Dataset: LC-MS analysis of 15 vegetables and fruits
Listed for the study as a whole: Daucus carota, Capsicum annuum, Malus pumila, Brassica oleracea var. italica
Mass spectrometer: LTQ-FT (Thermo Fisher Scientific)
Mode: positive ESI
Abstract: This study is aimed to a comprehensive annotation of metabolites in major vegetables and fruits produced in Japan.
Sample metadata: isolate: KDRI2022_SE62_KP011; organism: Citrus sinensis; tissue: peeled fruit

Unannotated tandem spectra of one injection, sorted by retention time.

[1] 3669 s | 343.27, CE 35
325.22  100
307.26  3

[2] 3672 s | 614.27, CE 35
596.25  100
595.08  37
367.62  28
467.24  26
546.99  21
391.94  14
582.32  13
329.44  12
570.32  11
397.24  11
454.17  11
270.76  10
239.23  9
597.13  9
483.66  8
353.26  7
578.21  7
204.22  7
506.16  7
472.30  6
568.45  6
365.51  6
268.99  6
567.78  6
501.75  6
579.42  6
224.16  6
243.30  5

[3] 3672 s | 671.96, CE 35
611.47  100
635.86  97
415.15  89
630.63  83
566.96  68
281.77  53
283.07  43
473.72  40
241.43  39
453.20  39
655.30  37
266.94  32
509.40  31
479.53  28
277.44  27
310.23  26
367.10  25
298.07  25
626.42  25
445.21  23
498.57  22
218.34  21
423.42  19
543.22  19
452.47  18
521.23  18
642.50  18
524.77  18

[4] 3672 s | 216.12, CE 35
198.01  100
125.90  34

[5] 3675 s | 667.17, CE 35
648.90  100
649.52  43
605.52  43
329.27  42
623.03  38
607.22  36
618.63  28
625.89  26
584.39  22
645.38  22
583.12  19
403.19  19
658.72  18
551.31  18
568.73  18
590.78  18
469.15  16
548.47  16
345.28  16
521.57  16
479.26  15
563.51  15
325.26  15
631.44  15
327.14  14
630.39  14
492.15  11
635.08  11

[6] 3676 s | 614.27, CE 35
596.15  100
606.02  35
578.20  34
281.01  30
467.23  28
584.56  23
555.59  21
596.99  16
349.29  15
570.52  14
449.41  12
575.96  12
539.60  12
303.42  11
485.34  11
528.42  9
507.20  9
579.69  9
411.10  9
568.77  9
471.89  9
534.41  8
557.74  8
552.16  8
455.37  8
374.12  7
293.01  7
452.24  7

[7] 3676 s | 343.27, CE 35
325.24  100
307.18  4

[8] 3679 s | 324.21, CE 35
268.17  100
212.01  3
306.23  2

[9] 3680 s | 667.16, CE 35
649.43  100
623.50  52
651.62  51
311.13  34
630.72  31
605.52  30
549.64  29
595.55  27
546.15  26
307.27  25
361.33  24
616.89  24
300.97  23
352.92  22
419.70  21
578.32  20
279.09  18
395.29  18
591.57  18
632.20  18
479.25  17
486.81  17
657.71  17
622.71  16
581.29  15
620.75  14
610.95  13
339.31  13

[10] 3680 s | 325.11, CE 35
268.16  100
269.15  23
307.15  4
212.05  4
289.03  3

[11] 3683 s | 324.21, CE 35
268.14  100
212.14  4

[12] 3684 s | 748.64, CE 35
701.81  100
525.75  88
704.33  66
715.99  60
731.07  48
712.15  44
641.90  43
614.16  35
586.79  34
739.37  29
403.60  29
269.96  27
652.18  25
730.14  24
705.83  22
575.78  21
650.60  19
691.65  18
658.45  18
529.09  18
748.62  14
602.53  13
385.36  12
740.86  11
628.09  10
502.70  9
606.17  8
702.43  8

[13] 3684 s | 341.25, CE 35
323.23  100
305.17  6
247.33  5
267.03  4
161.03  3
135.07  2
120.92  2
253.00  2
149.10  2
295.14  2

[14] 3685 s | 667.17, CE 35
570.85  100
647.45  97
361.30  95
623.25  94
648.30  91
622.24  90
577.07  86
605.62  62
645.45  61
492.98  57
633.37  53
561.35  48
566.30  48
545.32  46
525.19  46
631.09  46
599.06  41
567.23  40
512.26  38
486.50  36
643.55  36
351.11  33
584.10  33
271.25  31
551.31  28
578.41  27
469.05  27
523.29  26

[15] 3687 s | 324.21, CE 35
268.18  100
212.10  4

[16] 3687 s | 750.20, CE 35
732.46  100
730.40  77
615.89  49
689.49  38
722.61  25
469.14  24
731.22  19
232.91  19
667.80  18
584.31  17
706.26  16
704.34  16
737.85  14
720.64  14
654.00  14
335.51  12
414.18  11
601.14  11
419.03  10
684.93  10
345.22  9
402.37  9
269.38  8
552.14  8
473.34  8
338.11  7
636.77  7
415.16  7

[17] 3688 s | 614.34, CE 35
596.24  100
577.25  55
455.50  44
497.67  42
554.44  41
543.56  38
277.99  37
417.98  36
289.13  35
600.57  34
298.85  33
597.23  33
510.78  32
503.68  30
386.34  30
371.08  30
467.30  29
576.22  29
442.36  29
565.04  29
488.77  28
605.34  25
580.38  25
595.58  24
398.10  22
352.14  22
571.30  21
198.90  21

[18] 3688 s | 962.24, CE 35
645.43  100
961.95  89
758.70  57
700.78  39
943.90  39
942.38  37
593.44  35
419.42  33
564.51  19
581.67  16
523.35  15
799.18  10

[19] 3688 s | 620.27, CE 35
601.89  100
608.71  27
310.24  24
611.11  22
583.70  19
517.72  19
496.26  18
603.33  17
419.98  16
353.07  16
560.06  16
620.43  13
542.28  11
518.50  11
605.19  10
596.59  10
549.05  10
547.75  10
450.33  10
337.55  9
510.22  9
338.16  8
561.71  8
490.19  8
442.15  7
592.13  7
590.11  6
602.64  6

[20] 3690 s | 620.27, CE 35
601.91  100
608.42  35
602.58  22
576.37  19
586.74  18
578.47  18
234.14  12
575.21  10
389.64  9
371.17  9
561.91  9
607.26  9
466.99  8
199.99  8
344.15  7
498.01  7
532.47  7
580.95  6
451.33  6
246.92  6
446.99  6
560.14  5
513.26  5
213.38  5
540.38  5
599.54  5
585.06  5
572.45  5

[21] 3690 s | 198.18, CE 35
96.92  100
82.84  89
106.88  65
80.87  48
94.96  47
180.17  45
120.89  44
68.95  40
110.94  40
92.90  30
128.00  27
71.91  27
114.02  27
124.95  23
99.93  22
163.17  19
85.89  18
154.07  17
78.87  15
170.14  14
156.08  11
109.04  11
135.08  11
124.01  11
84.94  10
70.92  10
110.02  9
66.82  9

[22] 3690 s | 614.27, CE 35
596.05  100
597.64  29
404.41  29
570.39  25
509.28  24
597.01  21
453.15  16
383.42  15
237.40  14
540.05  13
368.12  13
551.55  12
578.87  11
382.37  10
375.26  10
534.51  10
552.69  9
418.26  9
249.31  8
566.15  8
526.11  7
182.99  7
556.05  7
522.73  7
295.18  7
495.39  7
369.46  6
555.42  6

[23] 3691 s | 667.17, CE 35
648.45  100
632.22  68
623.37  64
607.20  48
622.49  47
649.32  46
544.29  39
493.42  31
583.51  30
592.67  29
419.38  27
361.01  27
624.06  25
349.22  25
467.22  24
631.06  24
609.50  23
291.24  22
521.00  20
608.65  19
561.24  18
551.40  18
536.37  17
603.03  17
232.17  16
621.13  16
415.14  15
431.09  15

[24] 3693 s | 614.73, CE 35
547.69  100
606.33  96
597.30  92
412.42  70
513.16  67
545.51  66
596.33  66
553.41  60
549.43  57
590.72  50
569.61  49
515.35  47
524.22  44
578.94  40
518.13  40
486.21  38
296.58  37
456.50  35
443.25  35
379.28  35
453.60  33
556.41  32
428.33  32
269.24  30
528.74  29
600.39  29
318.21  28
587.48  27

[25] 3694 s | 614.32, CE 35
595.92  100
517.52  38
549.98  36
596.68  36
515.48  28
370.38  20
391.21  19
578.25  18
467.36  18
426.70  16
283.13  16
214.88  16
365.34  15
555.66  15
554.21  15
203.09  14
580.72  14
526.50  13
591.14  13
268.24  12
528.65  12
569.12  12
338.97  11
512.29  11
326.12  11
450.31  10
586.04  10
572.23  9

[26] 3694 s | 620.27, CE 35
601.90  100
560.17  23
580.85  17
573.80  11
554.19  9
376.31  9
583.95  9
391.48  7
210.07  6
272.15  6
198.21  6
383.33  5
480.33  5
602.61  5
379.39  4
542.27  4
458.45  4
255.15  4
349.07  4
323.37  3
353.18  3
500.56  3
488.63  2
291.11  2
193.20  2
514.40  2

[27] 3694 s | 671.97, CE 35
653.35  100
597.81  63
635.72  35
606.30  30
470.45  29
553.77  28
451.43  27
627.63  26
509.19  24
526.22  23
654.24  21
395.35  21
537.48  20
500.34  19
311.14  18
252.23  17
633.67  17
637.05  16
417.99  16
531.47  16
385.57  16
540.90  16
265.43  15
195.24  15
483.26  15
625.07  15
626.31  15
427.25  15

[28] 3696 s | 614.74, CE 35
596.04  100
597.11  55
349.24  48
573.01  48
483.82  45
591.09  42
541.15  40
569.24  40
414.40  36
560.05  34
552.32  30
560.69  30
410.38  29
387.44  29
295.17  28
341.29  28
370.35  28
464.52  27
366.32  27
379.22  27
422.66  26
553.56  26
456.58  25
528.26  23
354.15  23
411.55  22
493.56  22
398.28  22

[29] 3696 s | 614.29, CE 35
595.43  100
583.57  85
525.57  77
484.31  60
510.33  59
596.35  56
216.20  40
312.42  39
517.68  34
483.08  32
550.02  31
613.90  31
397.34  30
597.42  29
511.34  29
584.32  29
536.41  28
512.83  28
552.74  26
303.04  26
384.47  26
341.28  22
480.36  22
570.74  20
247.30  20
226.22  19
360.23  19
539.24  17

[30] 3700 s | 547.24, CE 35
529.22  100
528.60  59
511.31  22
309.40  18
375.08  15
419.41  12
392.92  11
263.03  11
384.82  10
427.18  9
502.54  9
321.01  8
291.24  8
367.23  7
488.03  7
252.68  7
425.31  6
267.22  6
510.58  6
529.85  6
315.19  6
500.31  6
537.99  6
407.31  5
494.38  5
451.27  5
407.98  4
323.32  4

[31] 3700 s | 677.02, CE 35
658.78  100
483.84  74
613.64  60
597.76  58
633.44  55
640.21  54
529.28  51
497.28  50
641.35  50
647.53  49
609.43  47
366.71  46
634.38  33
659.89  33
533.51  33
644.57  32
559.22  32
505.76  31
297.12  28
363.19  28
393.39  28
645.24  27
528.49  26
545.32  26
509.02  25
516.50  25
387.17  22
600.57  22

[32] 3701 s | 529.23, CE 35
427.17  100
367.22  40
245.11  36
263.14  26
511.24  21
385.14  14
469.43  9
482.26  7
348.67  7
323.06  6
484.97  6
227.13  6
409.30  4
520.44  4
441.12  4
349.34  3
222.99  3
303.56  3
331.20  3
167.03  3
267.00  3
357.18  3
512.84  3
295.10  3
296.40  3
339.13  3
423.59  2
457.51  2

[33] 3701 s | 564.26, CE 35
529.23  100
547.04  33
392.92  21
546.41  19
375.11  11
545.51  9
511.12  9
528.54  8
385.23  6
349.08  5
427.26  4
374.38  4
245.00  4
367.08  3
263.04  3
431.13  3
520.45  3
473.92  3
503.62  2
325.43  2

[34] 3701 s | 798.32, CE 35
744.77  100
685.12  87
745.39  56
703.15  55
514.98  55
455.29  45
762.79  43
533.20  38
393.11  37
359.19  33
779.49  32
411.15  28
429.37  28
667.08  27
727.10  26
349.32  25
427.39  21
471.17  21
449.42  20
435.26  20
373.28  19
623.33  19
657.14  18
413.06  16
599.49  15
746.47  15
653.48  15
335.55  13

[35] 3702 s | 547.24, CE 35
529.30  100
309.38  15
511.11  13
528.48  12
393.06  9
385.21  6
503.03  5
485.00  5
345.02  5
375.08  5
446.47  5
487.51  5
203.15  4
471.30  4
349.05  4
397.26  4
401.25  3
327.28  3
221.23  3
331.00  3
235.05  3
519.38  3
427.21  2
449.74  2
357.00  2
341.04  2
353.21  2
205.81  2

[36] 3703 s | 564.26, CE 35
529.29  100
546.96  43
528.64  17
393.11  16
546.28  15
375.00  9
385.08  8
511.06  6
492.95  5
427.12  5
367.08  5
547.69  4
349.09  3
323.27  3

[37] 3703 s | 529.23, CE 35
427.23  100
245.18  57
367.19  51
263.11  42
511.38  35
385.12  18
510.67  10
441.14  9
485.51  9
342.20  9
349.15  8
323.26  8
331.04  8
199.03  7
482.47  7
397.32  6
467.33  5
409.32  5
313.18  5
281.14  5
399.09  5
512.30  4
227.15  4
203.09  4
438.80  4
267.26  3
187.08  3
497.38  3

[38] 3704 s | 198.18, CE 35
96.81  100
82.97  92
180.05  63
106.89  56
80.92  52
94.90  47
110.91  44
120.93  42
92.93  38
68.91  36
99.88  35
128.00  26
125.00  22
114.04  21
156.04  20
135.04  20
78.98  18
85.98  18
152.10  17
69.84  16
66.84  14
108.98  14
139.03  13
71.95  13
154.04  13
109.94  12
70.85  11
142.08  10

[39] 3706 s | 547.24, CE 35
529.34  100
528.63  36
309.18  10
511.20  9
367.04  9
427.17  9
403.30  8
385.16  7
374.85  7
348.99  7
393.06  6
456.66  5
245.29  5
473.35  5
538.42  4
537.54  4
239.18  4
517.36  4
263.20  4
515.57  4
313.73  4
322.21  3
459.29  3
213.03  3
375.48  3
323.23  3
327.14  3
387.06  3

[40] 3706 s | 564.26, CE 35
529.12  100
546.98  42
375.06  9
393.04  9
546.29  7
385.04  6
511.04  5
348.99  5
263.25  5
427.29  4
545.23  3

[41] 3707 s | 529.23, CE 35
427.19  100
245.17  59
367.21  44
511.12  35
263.21  19
385.19  17
349.09  16
482.52  8
227.12  7
323.33  5
409.29  5
341.13  4
342.29  4
353.05  4
383.21  4
165.05  4
369.20  3
512.08  3
211.31  3
212.82  3
187.13  3
499.22  2
493.29  2
269.04  2
216.91  2
209.10  2
199.21  2
330.39  2

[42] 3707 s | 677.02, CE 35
659.36  100
617.52  73
641.52  63
637.56  54
603.57  53
595.83  47
631.29  41
195.42  39
644.99  38
457.49  37
658.09  32
602.73  31
567.08  26
260.22  25
515.23  23
325.47  23
338.28  21
401.20  21
613.52  20
299.44  19
426.35  18
383.58  18
501.40  17
370.69  17
647.00  16
293.22  15
446.95  14
578.34  13

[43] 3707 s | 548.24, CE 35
530.41  100
529.65  81
309.37  60
514.22  28
499.58  24
325.12  21
389.27  18
386.15  17
311.26  14
474.26  13
296.11  13
341.02  13
459.42  12
384.74  12
192.16  11
376.40  11
255.22  11
298.96  11
297.26  10
463.28  10
446.29  9
411.15  9
467.40  9
404.27  9
412.43  8
417.02  8
491.57  8
488.09  8

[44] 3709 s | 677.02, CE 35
627.96  100
641.47  87
438.92  78
657.73  58
658.57  53
605.09  48
591.05  46
640.01  41
645.35  33
630.97  30
209.16  29
428.49  29
635.44  29
354.56  29
601.23  28
482.31  27
455.39  25
612.69  24
659.58  24
224.10  23
496.83  22
483.40  22
384.04  20
435.65  20
472.42  20
489.07  18
393.16  17
617.22  17

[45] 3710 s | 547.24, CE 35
530.17  100
309.33  29
341.25  11
457.91  10
514.13  10
284.08  10
313.08  9
430.64  8
310.28  7
314.98  7
396.13  7
283.18  6
246.15  6
488.57  6
527.28  6
331.30  6
361.34  6
530.92  6
253.63  6
325.02  5
489.51  5
386.26  5
519.08  5
513.30  4
408.13  4
418.23  4
503.53  4
206.89  4

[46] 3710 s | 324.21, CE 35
268.11  100
212.07  3
306.18  2

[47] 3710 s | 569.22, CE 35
525.36  100
463.32  9
507.27  5
465.32  4
483.36  3
381.23  3

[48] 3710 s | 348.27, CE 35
212.91  100
172.89  33
295.30  31
330.12  25
312.50  21
195.08  20
331.16  20
154.95  19
313.16  17
277.17  8
288.32  7
136.01  7
317.16  6
304.14  5
327.16  5
293.54  3
285.09  3
306.95  3
249.97  3
170.84  2
175.88  2
291.20  2
281.10  2

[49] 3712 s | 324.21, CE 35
268.14  100
212.05  3

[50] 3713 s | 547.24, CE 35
530.19  100
309.40  36
529.29  29
514.08  21
538.77  20
511.96  18
503.18  14
459.35  13
310.38  12
368.36  11
472.19  9
333.14  9
209.12  8
180.95  8
243.13  8
547.47  8
433.79  8
435.04  7
386.18  6
499.38  6
251.14  6
441.14  6
505.52  6
296.23  5
350.29  5
295.15  5
329.10  5
466.30  5

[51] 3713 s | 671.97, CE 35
609.37  100
567.26  81
612.48  67
491.19  50
635.34  49
641.59  49
553.12  47
495.65  44
499.89  42
570.26  40
491.99  37
526.36  37
345.06  36
297.12  35
644.64  35
469.12  33
497.25  32
363.22  32
525.03  32
585.20  29
339.08  28
653.24  28
429.28  28
540.35  26
610.27  24
595.68  24
379.11  22
234.85  22
